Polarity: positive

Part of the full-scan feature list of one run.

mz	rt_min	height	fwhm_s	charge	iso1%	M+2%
111.020	5.88	6.8e1	4	-	-	-
154.997	5.88	1.3e1	6	-	-	-
121.034	5.89	1.7e1	4	-	-	-
139.040	5.89	2.5e1	4	-	-	-
100.511	5.89	1.4e1	8	-	-	-
1492.617	5.90	6.1e0	5	-	-	-
111.023	5.93	6.4e1	7	-	-	-
112.018	5.94	3.2e1	11	-	-	-
1025.454	5.94	2.1e1	5	-	-	-
1465.742	5.94	1.9e1	4	-	-	-
1477.267	5.94	1.7e1	4	-	-	-
111.520	5.94	1.1e1	6	-	-	-
461.223	5.94	1.0e1	4	-	-	-
114.968	5.95	1.3e1	8	-	-	-
171.996	5.96	1.2e1	5	-	-	-
115.969	5.97	1.6e1	6	-	-	-
112.022	5.99	3.0e1	4	-	-	-
1466.583	5.99	1.3e1	3	-	-	-
110.019	6.00	2.2e1	10	-	-	-
1286.043	6.00	9.2e0	4	-	-	-
102.095	6.01	8.5e0	4	-	-	-
130.972	6.02	7.2e1	14	-	-	-
100.508	6.04	1.9e1	8	-	-	-
172.009	6.05	1.4e1	6	-	-	-
1209.586	6.05	9.1e0	4	-	-	-
982.956	6.05	8.7e0	3	-	-	-
156.983	6.05	1.2e1	5	-	-	-
1708.374	6.05	8.5e0	4	-	-	-
303.887	6.06	6.3e0	4	-	-	-
112.967	6.07	1.6e1	6	-	-	-
141.967	6.10	5.3e1	5	-	-	-
186.965	6.11	4.7e1	11	-	-	-
130.970	6.12	7.7e1	5	-	-	-
142.970	6.12	9.1e0	8	-	-	-
114.085	6.13	1.0e1	4	-	-	-
111.023	6.15	8.4e1	11	-	-	-
139.995	6.15	1.7e1	3	-	-	-
1048.272	6.15	1.5e1	4	-	-	-
140.969	6.16	5.9e0	3	-	-	-
137.972	6.19	7.9e0	5	-	-	-
1461.507	6.20	3.2e1	4	-	-	-
172.986	6.20	7.1e0	6	-	-	-
130.971	6.21	7.7e1	9	-	-	-
128.955	6.21	6.9e1	16	-	-	-
171.998	6.21	2.1e1	3	-	-	-
102.515	6.21	4.2e0	5	-	-	-
342.318	6.22	5.3e1	4	-	-	-
824.347	6.22	1.4e1	4	-	-	-
100.522	6.22	7.9e0	5	-	-	-
159.994	6.22	7.1e0	3	-	-	-
114.078	6.22	1.2e1	6	-	-	-
115.079	6.23	1.2e1	4	-	-	-
158.011	6.24	1.6e1	4	-	-	-
145.929	6.24	1.1e1	4	-	-	-
143.047	6.24	5.1e0	4	-	-	-
155.984	6.24	3.0e0	6	-	-	-
111.987	6.25	2.4e1	4	-	-	-
316.167	6.25	2.1e1	5	-	-	-
145.962	6.26	6.1e0	5	-	-	-
100.009	6.27	6.0e0	9	-	-	-
144.994	6.27	5.1e0	4	-	-	-
141.965	6.28	5.9e1	6	-	-	-
200.002	6.28	4.1e0	3	-	-	-
140.994	6.29	7.1e0	9	-	-	-
1128.471	6.29	4.1e0	4	-	-	-
111.022	6.30	7.7e1	9	-	-	-
430.142	6.31	4.7e1	4	-	-	-
110.018	6.31	1.9e1	4	-	-	-
154.992	6.31	1.5e1	4	-	-	-
1463.677	6.32	8.9e0	5	-	-	-
176.997	6.33	4.0e0	5	-	-	-
113.012	6.34	5.3e0	9	-	-	-
130.973	6.36	8.1e1	6	-	-	-
130.009	6.36	5.1e0	4	-	-	-
171.143	6.37	4.1e0	4	-	-	-
186.964	6.38	4.5e1	5	-	-	-
114.071	6.38	9.6e0	6	-	-	-
102.018	6.38	8.1e0	6	-	-	-
101.065	6.38	3.0e0	4	-	-	-
113.015	6.40	7.1e0	3	-	-	-
130.969	6.44	8.5e1	7	-	-	-
141.966	6.44	6.9e1	15	-	-	-
177.133	6.44	1.3e1	3	-	-	-
102.085	6.44	4.3e0	4	-	-	-
171.997	6.45	2.2e1	6	-	-	-
187.957	6.45	4.1e0	5	-	-	-
177.054	6.45	3.0e0	4	-	-	-
101.045	6.46	6.9e0	8	-	-	-
419.098	6.47	2.1e1	3	-	-	-
729.219	6.47	1.8e1	4	-	-	-
157.995	6.48	7.1e0	4	-	-	-
447.242	6.49	5.1e0	4	-	-	-
186.962	6.51	5.1e1	3	-	-	-
139.030	6.51	7.1e0	4	-	-	-
130.008	6.51	4.1e0	5	-	-	-
186.967	6.52	5.4e1	5	-	-	-
169.986	6.52	2.1e1	12	-	-	-
155.002	6.53	2.3e1	10	-	-	-
111.022	6.55	7.2e1	14	-	-	-
1469.178	6.56	6.1e0	6	-	-	-
128.954	6.58	6.8e1	14	-	-	-
172.995	6.58	6.1e0	3	-	-	-
111.527	6.59	1.5e1	5	-	-	-
156.989	6.60	9.4e0	5	-	-	-
100.508	6.61	1.9e1	11	-	-	-
149.959	6.61	1.8e1	7	-	-	-
117.961	6.61	9.4e0	2	-	-	-
111.985	6.62	2.7e1	9	-	-	-
130.970	6.63	6.9e1	7	-	-	-
800.246	6.64	5.1e0	5	-	-	-
115.964	6.66	2.2e1	4	-	-	-
182.981	6.66	1.7e1	5	-	-	-
130.013	6.67	9.1e0	4	-	-	-
141.965	6.68	6.0e1	7	-	-	-
111.986	6.68	3.8e1	4	-	-	-
169.980	6.68	2.2e1	3	-	-	-
110.022	6.69	2.3e1	6	-	-	-
113.019	6.71	7.1e0	6	-	-	-
303.875	6.73	7.6e0	4	-	-	-
128.958	6.74	7.3e1	20	-	-	-
139.031	6.74	7.3e0	4	-	-	-
165.980	6.74	6.1e0	4	-	-	-
186.964	6.75	5.4e1	10	1	8	-
200.995	6.75	6.1e0	4	-	-	-
236.959	6.76	7.7e0	5	-	-	-
156.970	6.77	1.4e1	4	-	-	-
1707.138	6.77	3.0e0	5	-	-	-
186.971	6.78	4.9e1	3	-	-	-
111.981	6.78	2.5e1	5	-	-	-
1468.951	6.78	6.1e0	6	-	-	-
110.020	6.80	2.9e1	26	-	-	-
114.079	6.80	6.1e0	4	-	-	-
286.177	6.82	9.1e0	4	-	-	-
267.164	6.82	6.6e0	3	-	-	-
139.991	6.83	1.9e1	4	-	-	-
113.967	6.85	8.0e1	63	-	-	-
130.972	6.85	7.7e1	21	-	-	-
112.959	6.85	1.9e1	8	-	-	-
112.523	6.85	5.1e0	5	-	-	-
128.956	6.86	8.9e1	32	-	-	-
258.891	6.86	1.1e1	7	-	-	-
145.936	6.87	2.0e1	5	-	-	-
186.968	6.88	5.9e1	5	-	-	-
1721.933	6.88	5.1e0	5	-	-	-
201.006	6.88	6.1e0	4	-	-	-
100.010	6.88	5.1e0	7	-	-	-
115.970	6.91	2.2e1	3	-	-	-
101.014	6.91	3.7e0	3	-	-	-
114.075	6.92	9.1e0	6	-	-	-
154.991	6.93	2.0e1	4	-	-	-
149.049	6.93	8.1e0	3	-	-	-
410.202	6.93	7.4e0	3	-	-	-
100.509	6.93	2.5e1	8	-	-	-
109.026	6.93	4.1e0	3	-	-	-
139.992	6.94	2.0e1	3	-	-	-
141.965	6.96	6.7e1	5	-	-	-
186.965	6.97	5.8e1	5	-	-	-
163.999	6.97	5.4e0	4	-	-	-
112.020	6.98	4.6e1	13	-	-	-
182.984	6.98	2.4e1	6	-	-	-
497.145	6.99	6.7e1	3	-	-	-
114.079	6.99	1.2e1	3	-	-	-
117.955	6.99	1.0e1	4	-	-	-
111.525	7.00	1.5e1	6	-	-	-
140.998	7.00	1.1e1	5	-	-	-
171.152	7.00	9.1e0	7	-	-	-
111.988	7.01	2.2e1	7	-	-	-
113.011	7.01	5.2e0	4	-	-	-
153.969	7.02	5.3e0	6	-	-	-
130.008	7.03	7.1e0	4	-	-	-
176.984	7.04	6.1e0	4	-	-	-
179.155	7.04	4.1e0	6	-	-	-
130.974	7.04	7.1e1	6	-	-	-
1286.056	7.04	4.1e0	4	-	-	-
158.021	7.05	6.9e0	4	-	-	-
111.021	7.08	9.5e1	33	-	-	-
111.520	7.08	1.0e1	5	-	-	-
100.019	7.08	5.1e0	4	-	-	-
169.055	7.08	3.0e0	4	-	-	-
141.966	7.09	5.6e1	6	-	-	-
101.513	7.09	4.1e0	4	-	-	-
100.510	7.10	1.6e1	6	-	-	-
113.965	7.11	7.9e1	5	-	-	-
330.114	7.11	1.2e1	3	-	-	-
713.192	7.13	7.0e0	4	-	-	-
213.152	7.14	3.4e1	6	-	-	-
107.082	7.14	1.3e1	4	-	-	-
266.065	7.15	8.9e1	6	-	-	-
679.448	7.15	5.9e1	5	-	-	-
266.070	7.15	9.3e1	5	-	-	-
385.161	7.15	6.8e1	6	-	-	-
679.456	7.15	5.6e1	5	-	-	-
111.020	7.16	8.2e1	6	-	-	-
680.468	7.16	2.6e1	4	-	-	-
346.269	7.17	3.4e1	2	-	-	-
167.149	7.17	1.6e1	4	-	-	-
100.514	7.17	9.1e0	3	-	-	-
360.281	7.18	6.5e1	6	-	-	-
497.144	7.19	5.9e1	5	-	-	-
143.953	7.19	1.2e1	4	-	-	-
